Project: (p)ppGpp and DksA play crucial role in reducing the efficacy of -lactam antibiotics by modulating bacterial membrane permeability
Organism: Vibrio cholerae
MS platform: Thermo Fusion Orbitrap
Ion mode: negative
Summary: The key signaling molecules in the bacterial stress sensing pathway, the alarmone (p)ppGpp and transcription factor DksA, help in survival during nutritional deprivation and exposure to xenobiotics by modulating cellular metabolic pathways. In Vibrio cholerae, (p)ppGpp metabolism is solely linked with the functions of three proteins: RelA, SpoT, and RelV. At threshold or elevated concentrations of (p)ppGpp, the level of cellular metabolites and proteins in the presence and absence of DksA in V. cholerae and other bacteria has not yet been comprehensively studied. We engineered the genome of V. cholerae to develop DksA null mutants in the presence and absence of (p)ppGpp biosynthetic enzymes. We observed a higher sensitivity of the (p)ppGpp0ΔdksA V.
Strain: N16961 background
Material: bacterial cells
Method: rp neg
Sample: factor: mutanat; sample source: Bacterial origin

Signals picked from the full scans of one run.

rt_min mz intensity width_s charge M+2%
0.32 345.821 3.3e3 14 - -
0.32 173.118 3.0e3 25 - -
0.35 316.910 4.4e3 18 - -
0.35 294.831 4.1e3 11 - -
0.35 180.982 4.0e3 11 - -
0.35 177.040 3.7e3 18 - -
0.38 90.993 1.9e4 9 - -
0.38 91.014 1.2e4 25 - -
0.38 211.915 1.1e4 21 - -
0.38 220.147 8.1e3 27 - -
0.38 138.860 7.5e3 19 - -
0.38 443.831 7.3e3 25 - -
0.38 323.873 6.5e3 19 - -
0.38 342.855 4.2e3 16 - -
0.38 138.890 4.1e3 16 - -
0.38 412.852 3.9e3 12 - -
0.38 455.787 3.9e3 11 - -
0.38 364.874 3.4e3 12 - -
0.38 111.009 2.9e3 18 - -
0.41 375.844 1.8e4 23 - -
0.41 236.927 9.8e3 16 - -
0.41 340.860 6.2e3 21 - -
0.41 392.834 5.0e3 12 - -
0.41 163.882 4.7e3 12 - -
0.41 149.937 4.3e3 21 - -
0.41 250.888 4.1e3 14 - -
0.41 465.824 3.5e3 18 - -
0.44 260.916 2.6e4 25 - -
0.44 182.919 1.8e4 14 - -
0.44 102.933 1.7e4 21 - -
0.44 221.947 1.6e4 14 - -
0.44 216.880 1.3e4 9 - -
0.44 353.896 1.1e4 11 - -
0.44 165.929 9.7e3 16 - -
0.44 161.885 9.5e3 18 - -
0.44 311.852 9.4e3 12 - -
0.44 163.913 9.4e3 19 - -
0.44 255.822 9.3e3 11 - -
0.44 375.878 8.1e3 18 - -
0.44 292.909 7.3e3 14 - -
0.44 90.994 6.6e3 16 - -
0.44 130.944 6.4e3 11 - -
0.44 208.932 6.3e3 12 - -
0.44 247.893 6.0e3 7 - -
0.44 274.859 5.9e3 14 - -
0.44 325.862 5.7e3 12 - -
0.44 295.905 5.4e3 7 - -
0.44 126.890 5.2e3 16 - -
0.44 218.854 5.0e3 11 - -
0.44 300.919 4.6e3 27 - -
0.44 523.774 4.6e3 12 - -
0.44 137.035 4.3e3 11 - -
0.44 289.890 4.2e3 21 - -
0.44 279.857 3.9e3 11 - -
0.46 114.934 3.5e4 12 - -
0.46 257.914 3.4e4 12 - -
0.46 309.857 2.9e4 12 - -
0.46 348.859 2.6e4 16 - -
0.46 209.919 2.5e4 25 - -
0.46 163.941 2.4e4 12 - -
0.46 265.851 2.1e4 11 - -
0.46 219.845 2.1e4 9 - -
0.46 224.921 2.1e4 12 - -
0.46 335.891 1.4e4 14 - -
0.46 320.865 1.4e4 14 - -
0.46 267.848 1.3e4 11 - -
0.46 221.842 1.2e4 11 - -
0.46 257.819 1.1e4 9 - -
0.46 307.891 1.1e4 12 - -
0.46 416.847 1.1e4 16 - -
0.46 356.831 8.9e3 11 - -
0.46 377.844 7.9e3 12 - -
0.46 182.900 7.6e3 16 - -
0.46 193.932 6.6e3 19 - -
0.46 121.944 6.2e3 27 - -
0.46 237.908 5.8e3 7 - -
0.46 325.901 5.6e3 11 - -
0.46 488.829 5.5e3 14 - -
0.46 329.839 5.0e3 9 - -
0.46 250.921 4.8e3 9 - -
0.46 190.888 4.6e3 16 - -
0.46 304.870 4.3e3 11 - -
0.46 388.800 3.3e3 7 - -
0.49 135.902 3.2e4 7 - -
0.49 129.936 3.1e4 7 - -
0.49 197.902 3.1e4 11 - -
0.49 227.894 2.8e4 11 - -
0.49 118.927 2.1e4 14 - -
0.49 99.926 2.0e4 12 - -
0.49 125.873 1.8e4 7 - -
0.49 261.851 1.8e4 9 - -
0.49 205.936 1.6e4 12 - -
0.49 143.935 1.1e4 11 - -
0.49 134.895 8.3e3 7 - -
0.49 101.941 8.2e3 11 - -
0.49 209.834 6.5e3 11 - -
0.49 320.904 5.8e3 7 - -
0.49 152.925 5.8e3 16 - -
0.49 159.894 4.6e3 19 - -
0.52 365.886 3.4e4 7 - -
